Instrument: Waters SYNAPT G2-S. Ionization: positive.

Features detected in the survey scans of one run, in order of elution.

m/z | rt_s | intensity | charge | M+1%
306.158 | 283 | 7.2e2 | - | -
545.319 | 284 | 9.5e2 | - | -
338.243 | 284 | 9.4e2 | - | -
510.285 | 284 | 7.4e2 | - | -
328.202 | 284 | 7.0e2 | - | -
284.259 | 284 | 6.8e2 | - | -
734.147 | 285 | 1.5e3 | - | -
302.196 | 285 | 1.2e3 | - | -
177.127 | 285 | 1.0e3 | - | -
617.137 | 285 | 1.0e3 | - | -
674.500 | 285 | 8.5e2 | - | -
307.227 | 285 | 8.3e2 | - | -
694.417 | 286 | 2.0e3 | 1 | 47
556.436 | 286 | 1.4e3 | - | -
766.253 | 286 | 1.3e3 | - | -
625.280 | 286 | 1.2e3 | - | -
605.349 | 286 | 9.1e2 | - | -
561.255 | 286 | 8.5e2 | - | -
628.877 | 286 | 8.0e2 | - | -
788.474 | 286 | 7.6e2 | - | -
296.292 | 286 | 7.4e2 | - | -
198.876 | 286 | 6.8e2 | - | -
228.269 | 286 | 5.8e2 | - | -
409.280 | 288 | 6.9e3 | - | -
437.311 | 288 | 2.7e3 | - | -
650.390 | 288 | 2.2e3 | 2 | 53
338.340 | 288 | 1.7e3 | - | -
349.178 | 288 | 1.4e3 | - | -
523.300 | 288 | 1.3e3 | - | -
736.431 | 288 | 9.9e2 | - | -
554.316 | 288 | 7.6e2 | - | -
151.115 | 288 | 7.1e2 | - | -
499.099 | 289 | 1.8e3 | - | -
754.207 | 289 | 1.3e3 | - | -
393.206 | 289 | 1.2e3 | - | -
147.091 | 289 | 1.1e3 | - | -
740.452 | 289 | 1.1e3 | - | -
767.267 | 289 | 1.1e3 | - | -
576.345 | 289 | 8.6e2 | - | -
675.189 | 290 | 3.8e3 | - | -
541.253 | 290 | 1.1e3 | - | -
754.434 | 290 | 9.6e2 | - | -
672.404 | 291 | 2.2e3 | - | -
1097.223 | 291 | 1.9e3 | 1 | 67
437.203 | 291 | 1.2e3 | - | -
758.216 | 291 | 1.1e3 | - | -
327.073 | 291 | 1.1e3 | - | -
383.244 | 291 | 1.0e3 | - | -
328.321 | 291 | 7.7e2 | - | -
332.535 | 291 | 7.2e2 | - | -
269.185 | 292 | 1.4e3 | - | -
732.546 | 292 | 1.3e3 | - | -
353.219 | 292 | 9.5e2 | - | -
1119.335 | 292 | 9.0e2 | - | -
441.321 | 292 | 8.8e2 | - | -
760.456 | 293 | 1.3e3 | - | -
620.428 | 293 | 1.2e3 | - | -
694.918 | 293 | 1.1e3 | - | -
371.328 | 293 | 7.3e2 | - | -
710.420 | 293 | 6.7e2 | - | -
176.875 | 294 | 2.3e3 | - | -
606.367 | 294 | 1.6e3 | - | -
717.363 | 294 | 1.6e3 | - | -
648.377 | 294 | 1.3e3 | - | -
195.122 | 294 | 1.3e3 | - | -
229.154 | 294 | 1.3e3 | - | -
340.390 | 294 | 8.5e2 | - | -
335.109 | 294 | 8.3e2 | - | -
463.327 | 294 | 8.2e2 | - | -
784.481 | 294 | 7.8e2 | - | -
832.500 | 294 | 7.8e2 | - | -
312.252 | 294 | 6.9e2 | - | -
497.233 | 295 | 2.4e3 | - | -
553.305 | 295 | 1.4e3 | - | -
243.181 | 295 | 1.2e3 | - | -
567.326 | 295 | 8.8e2 | - | -
597.850 | 295 | 8.2e2 | - | -
156.042 | 296 | 3.2e3 | - | -
465.256 | 296 | 1.3e3 | - | -
224.128 | 296 | 1.1e3 | - | -
738.440 | 296 | 1.1e3 | - | -
907.438 | 296 | 1.0e3 | - | -
716.157 | 296 | 1.0e3 | - | -
389.251 | 296 | 9.5e2 | - | -
561.256 | 296 | 7.6e2 | - | -
501.283 | 296 | 7.5e2 | - | -
629.384 | 296 | 6.4e2 | - | -
273.261 | 297 | 1.3e3 | - | -
416.370 | 297 | 9.0e2 | - | -
296.294 | 297 | 8.3e2 | - | -
241.154 | 297 | 7.2e2 | - | -
766.264 | 298 | 1.8e3 | - | -
214.849 | 298 | 1.3e3 | - | -
692.396 | 298 | 1.0e3 | - | -
577.371 | 298 | 8.2e2 | - | -
561.318 | 298 | 8.1e2 | - | -
327.199 | 299 | 3.2e3 | - | -
650.891 | 299 | 1.4e3 | - | -
485.299 | 299 | 1.1e3 | - | -
556.438 | 299 | 1.1e3 | - | -
